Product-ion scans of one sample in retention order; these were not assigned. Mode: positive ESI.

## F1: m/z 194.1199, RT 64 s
| m/z | rel. int. |
|---|---|
| 135.044 | 100 |
| 107.049 | 91 |
| 118.925 | 14 |
| 79.057 | 13 |
| 136.928 | 13 |
| 172.944 | 11 |
| 84.960 | 10 |
| 147.031 | 10 |
| 182.039 | 9 |
| 99.006 | 8 |
| 141.981 | 8 |
| 118.945 | 8 |
| 116.905 | 8 |
| 154.944 | 8 |

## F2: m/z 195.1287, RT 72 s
| m/z | rel. int. |
|---|---|
| 135.046 | 100 |
| 107.052 | 34 |
| 108.052 | 15 |
| 132.966 | 15 |
| 136.047 | 14 |
| 158.941 | 12 |
| 142.975 | 12 |
| 162.895 | 12 |
| 111.949 | 11 |
| 82.941 | 11 |
| 118.945 | 11 |
| 83.939 | 10 |
| 149.106 | 10 |
| 152.907 | 10 |

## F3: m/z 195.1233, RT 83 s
| m/z | rel. int. |
|---|---|
| 135.044 | 100 |
| 107.049 | 55 |
| 84.960 | 20 |
| 188.924 | 16 |
| 136.051 | 14 |
| 189.039 | 13 |
| 170.917 | 12 |
| 136.931 | 11 |
| 148.980 | 10 |
| 195.119 | 10 |
| 108.053 | 9 |
| 133.075 | 9 |
| 160.914 | 8 |
| 111.146 | 8 |

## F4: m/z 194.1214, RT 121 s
| m/z | rel. int. |
|---|---|
| 135.045 | 100 |
| 107.048 | 53 |
| 123.078 | 17 |
| 149.944 | 14 |
| 168.926 | 12 |
| 194.121 | 11 |
| 163.099 | 10 |
| 84.045 | 10 |
| 154.075 | 10 |
| 164.981 | 10 |
| 84.938 | 9 |
| 170.904 | 9 |
| 97.992 | 9 |
| 133.927 | 9 |

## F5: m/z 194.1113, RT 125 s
| m/z | rel. int. |
|---|---|
| 135.044 | 100 |
| 107.050 | 91 |
| 188.932 | 17 |
| 186.928 | 17 |
| 151.979 | 13 |
| 124.035 | 12 |
| 134.869 | 12 |
| 176.932 | 11 |
| 134.942 | 10 |
| 108.049 | 9 |
| 84.960 | 9 |
| 137.959 | 9 |
| 154.941 | 9 |
| 194.113 | 8 |

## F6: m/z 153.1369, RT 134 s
| m/z | rel. int. |
|---|---|
| 153.138 | 100 |
| 110.060 | 12 |
| 141.973 | 11 |
| 107.037 | 9 |
| 97.072 | 8 |
| 83.949 | 8 |
| 98.084 | 8 |
| 97.024 | 7 |
| 93.033 | 7 |
| 135.094 | 6 |
| 112.920 | 6 |
| 149.103 | 4 |

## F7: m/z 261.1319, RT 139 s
| m/z | rel. int. |
|---|---|
| 261.131 | 100 |
| 101.952 | 16 |
| 155.004 | 14 |
| 175.081 | 12 |
| 204.951 | 11 |
| 128.058 | 11 |
| 138.990 | 10 |
| 140.985 | 10 |
| 193.962 | 10 |
| 156.993 | 10 |
| 181.065 | 9 |
| 250.936 | 9 |
| 102.970 | 8 |
| 146.056 | 8 |

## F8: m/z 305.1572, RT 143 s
| m/z | rel. int. |
|---|---|
| 305.157 | 100 |
| 239.103 | 12 |
| 171.970 | 11 |
| 233.904 | 11 |
| 279.047 | 11 |
| 197.893 | 10 |
| 274.094 | 10 |
| 261.126 | 10 |
| 154.030 | 9 |
| 84.959 | 8 |
| 198.966 | 8 |
| 161.912 | 7 |
| 257.945 | 6 |
| 125.002 | 6 |

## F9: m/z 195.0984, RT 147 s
| m/z | rel. int. |
|---|---|
| 135.044 | 100 |
| 107.049 | 44 |
| 136.049 | 13 |
| 79.053 | 12 |
| 170.916 | 9 |
| 143.943 | 8 |
| 174.984 | 8 |
| 116.059 | 8 |
| 115.006 | 7 |
| 116.931 | 7 |
| 176.984 | 6 |
| 120.953 | 6 |
| 186.924 | 6 |
| 190.925 | 6 |

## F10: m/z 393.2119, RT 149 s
| m/z | rel. int. |
|---|---|
| 393.214 | 100 |
| 364.039 | 9 |
| 377.921 | 8 |
| 136.919 | 8 |
| 224.914 | 8 |
| 231.965 | 6 |
| 341.265 | 6 |
| 124.009 | 5 |
| 250.794 | 5 |
| 301.097 | 5 |
| 97.965 | 4 |
| 297.070 | 4 |
| 144.067 | 4 |
| 133.049 | 4 |

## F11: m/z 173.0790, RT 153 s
| m/z | rel. int. |
|---|---|
| 90.903 | 100 |
| 84.081 | 13 |
| 154.942 | 13 |
| 118.063 | 12 |
| 116.935 | 12 |
| 86.964 | 11 |
| 138.038 | 10 |
| 118.019 | 10 |
| 82.066 | 9 |
| 96.935 | 8 |
| 112.953 | 8 |
| 145.065 | 8 |
| 116.909 | 8 |
| 159.972 | 8 |

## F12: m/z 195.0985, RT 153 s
| m/z | rel. int. |
|---|---|
| 135.045 | 100 |
| 107.049 | 94 |
| 136.052 | 13 |
| 138.042 | 9 |
| 122.076 | 8 |
| 170.961 | 8 |
| 106.079 | 8 |
| 86.061 | 8 |
| 140.954 | 8 |
| 176.071 | 8 |
| 169.133 | 7 |
| 115.041 | 7 |
| 95.083 | 6 |
| 108.054 | 6 |

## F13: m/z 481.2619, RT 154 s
| m/z | rel. int. |
|---|---|
| 481.260 | 100 |
| 348.342 | 14 |
| 282.066 | 12 |
| 343.008 | 12 |
| 152.056 | 12 |
| 175.158 | 12 |
| 394.817 | 11 |
| 411.037 | 11 |
| 197.062 | 11 |
| 370.441 | 11 |
| 313.054 | 10 |
| 379.859 | 10 |
| 326.860 | 10 |
| 337.900 | 10 |

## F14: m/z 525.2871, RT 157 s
| m/z | rel. int. |
|---|---|
| 525.290 | 100 |
| 244.053 | 14 |
| 351.046 | 13 |
| 431.135 | 12 |
| 423.317 | 11 |
| 258.858 | 11 |
| 99.988 | 10 |
| 278.157 | 10 |
| 420.949 | 10 |
| 239.040 | 10 |
| 356.965 | 10 |
| 357.033 | 10 |
| 415.150 | 10 |
| 424.055 | 9 |

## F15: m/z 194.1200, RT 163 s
| m/z | rel. int. |
|---|---|
| 135.044 | 100 |
| 107.050 | 72 |
| 120.960 | 12 |
| 150.977 | 12 |
| 97.993 | 10 |
| 136.101 | 10 |
| 130.003 | 10 |
| 109.929 | 9 |
| 116.931 | 9 |
| 108.053 | 9 |
| 123.966 | 8 |
| 143.950 | 8 |
| 177.006 | 8 |
| 134.071 | 7 |

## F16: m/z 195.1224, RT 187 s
| m/z | rel. int. |
|---|---|
| 135.045 | 100 |
| 107.048 | 72 |
| 136.047 | 20 |
| 104.052 | 11 |
| 154.897 | 9 |
| 136.993 | 8 |
| 152.920 | 7 |
| 113.911 | 7 |
| 136.935 | 6 |
| 88.979 | 6 |
| 142.983 | 6 |
| 149.940 | 6 |
| 90.903 | 5 |
| 91.053 | 5 |

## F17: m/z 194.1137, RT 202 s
| m/z | rel. int. |
|---|---|
| 135.043 | 100 |
| 107.051 | 28 |
| 115.939 | 14 |
| 82.982 | 13 |
| 163.109 | 12 |
| 165.089 | 12 |
| 105.066 | 11 |
| 98.983 | 11 |
| 186.936 | 11 |
| 106.925 | 10 |
| 84.961 | 10 |
| 150.937 | 10 |
| 167.038 | 10 |
| 84.937 | 9 |

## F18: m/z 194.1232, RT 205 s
| m/z | rel. int. |
|---|---|
| 107.049 | 100 |
| 135.045 | 82 |
| 92.902 | 16 |
| 152.902 | 13 |
| 108.055 | 12 |
| 136.047 | 10 |
| 131.927 | 10 |
| 122.058 | 9 |
| 82.933 | 8 |
| 90.903 | 8 |
| 121.052 | 7 |
| 178.920 | 7 |
| 95.052 | 7 |
| 101.938 | 7 |

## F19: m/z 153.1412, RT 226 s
| m/z | rel. int. |
|---|---|
| 153.138 | 100 |
| 126.113 | 10 |
| 100.940 | 9 |
| 82.065 | 9 |
| 92.899 | 9 |
| 114.042 | 9 |
| 111.035 | 9 |
| 124.104 | 9 |
| 98.080 | 8 |
| 83.074 | 8 |
| 123.085 | 8 |
| 127.085 | 8 |
| 98.059 | 8 |
| 103.053 | 7 |

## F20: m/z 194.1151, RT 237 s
| m/z | rel. int. |
|---|---|
| 135.045 | 100 |
| 107.048 | 51 |
| 194.119 | 20 |
| 110.947 | 16 |
| 152.951 | 11 |
| 180.907 | 9 |
| 81.034 | 8 |
| 100.952 | 8 |
| 136.927 | 8 |
| 192.175 | 8 |
| 151.937 | 8 |
| 152.934 | 8 |
| 131.015 | 7 |
| 162.898 | 7 |

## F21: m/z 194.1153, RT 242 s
| m/z | rel. int. |
|---|---|
| 107.050 | 100 |
| 135.044 | 75 |
| 122.018 | 15 |
| 147.935 | 14 |
| 171.121 | 14 |
| 162.963 | 13 |
| 140.954 | 13 |
| 131.978 | 12 |
| 113.941 | 12 |
| 134.876 | 11 |
| 149.966 | 11 |
| 116.930 | 10 |
| 156.961 | 10 |
| 85.943 | 10 |

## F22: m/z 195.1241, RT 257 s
| m/z | rel. int. |
|---|---|
| 135.044 | 100 |
| 107.048 | 50 |
| 136.046 | 13 |
| 118.045 | 10 |
| 136.933 | 9 |
| 154.070 | 8 |
| 108.047 | 8 |
| 115.041 | 8 |
| 91.054 | 7 |
| 178.946 | 7 |
| 145.900 | 7 |
| 176.943 | 7 |
| 111.960 | 6 |
| 85.945 | 6 |

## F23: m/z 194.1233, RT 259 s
| m/z | rel. int. |
|---|---|
| 135.045 | 100 |
| 107.048 | 93 |
| 136.046 | 22 |
| 133.065 | 15 |
| 168.926 | 14 |
| 146.152 | 10 |
| 194.123 | 9 |
| 153.019 | 8 |
| 93.031 | 8 |
| 183.924 | 7 |
| 136.923 | 7 |
| 91.055 | 6 |
| 116.001 | 6 |
| 166.942 | 6 |

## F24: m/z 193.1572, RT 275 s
| m/z | rel. int. |
|---|---|
| 135.043 | 100 |
| 107.048 | 39 |
| 113.963 | 10 |
| 97.990 | 9 |
| 108.050 | 8 |
| 175.025 | 8 |
| 108.082 | 7 |
| 152.118 | 7 |
| 84.958 | 7 |
| 120.045 | 7 |
| 151.027 | 6 |
| 154.963 | 6 |
| 190.961 | 6 |
| 117.933 | 6 |

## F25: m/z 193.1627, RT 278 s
| m/z | rel. int. |
|---|---|
| 135.043 | 100 |
| 107.048 | 63 |
| 108.053 | 15 |
| 122.027 | 12 |
| 85.946 | 10 |
| 98.970 | 9 |
| 170.944 | 8 |
| 79.053 | 8 |
| 175.150 | 7 |
| 136.044 | 7 |
| 169.968 | 7 |
| 176.000 | 6 |
| 177.024 | 6 |
| 121.046 | 5 |

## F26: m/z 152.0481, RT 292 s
| m/z | rel. int. |
|---|---|
| 148.973 | 100 |
| 136.104 | 88 |
| 125.104 | 86 |
| 83.928 | 81 |
| 92.905 | 72 |
| 90.903 | 68 |
| 93.058 | 56 |
| 127.084 | 35 |

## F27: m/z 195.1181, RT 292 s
| m/z | rel. int. |
|---|---|
| 135.045 | 100 |
| 107.049 | 83 |
| 84.959 | 12 |
| 141.142 | 12 |
| 164.061 | 10 |
| 136.931 | 9 |
| 130.028 | 9 |
| 115.942 | 9 |
| 136.048 | 8 |
| 97.040 | 8 |
| 165.906 | 8 |
| 156.966 | 7 |
| 81.961 | 7 |
| 118.946 | 6 |

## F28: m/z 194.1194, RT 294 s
| m/z | rel. int. |
|---|---|
| 135.045 | 100 |
| 107.049 | 37 |
| 84.958 | 15 |
| 194.119 | 10 |
| 100.015 | 8 |
| 167.053 | 7 |
| 168.934 | 7 |
| 159.916 | 7 |
| 136.047 | 6 |
| 81.960 | 6 |
| 140.954 | 5 |
| 170.916 | 5 |
| 126.970 | 5 |
| 170.009 | 5 |

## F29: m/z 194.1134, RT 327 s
| m/z | rel. int. |
|---|---|
| 107.050 | 100 |
| 135.043 | 83 |
| 168.927 | 11 |
| 84.958 | 9 |
| 85.946 | 9 |
| 95.049 | 9 |
| 131.963 | 9 |
| 102.964 | 9 |
| 194.116 | 9 |
| 114.947 | 8 |
| 123.095 | 8 |
| 135.106 | 8 |
| 136.050 | 8 |
| 99.065 | 8 |

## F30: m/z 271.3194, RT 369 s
| m/z | rel. int. |
|---|---|
| 186.222 | 100 |
| 271.317 | 49 |
| 204.934 | 43 |
| 185.216 | 41 |
| 102.126 | 41 |
| 211.984 | 38 |
| 84.959 | 34 |
| 185.094 | 33 |
| 217.099 | 33 |
| 100.075 | 33 |
| 236.024 | 33 |
| 252.080 | 33 |
| 230.998 | 31 |
| 145.065 | 30 |

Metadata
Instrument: maXis
Study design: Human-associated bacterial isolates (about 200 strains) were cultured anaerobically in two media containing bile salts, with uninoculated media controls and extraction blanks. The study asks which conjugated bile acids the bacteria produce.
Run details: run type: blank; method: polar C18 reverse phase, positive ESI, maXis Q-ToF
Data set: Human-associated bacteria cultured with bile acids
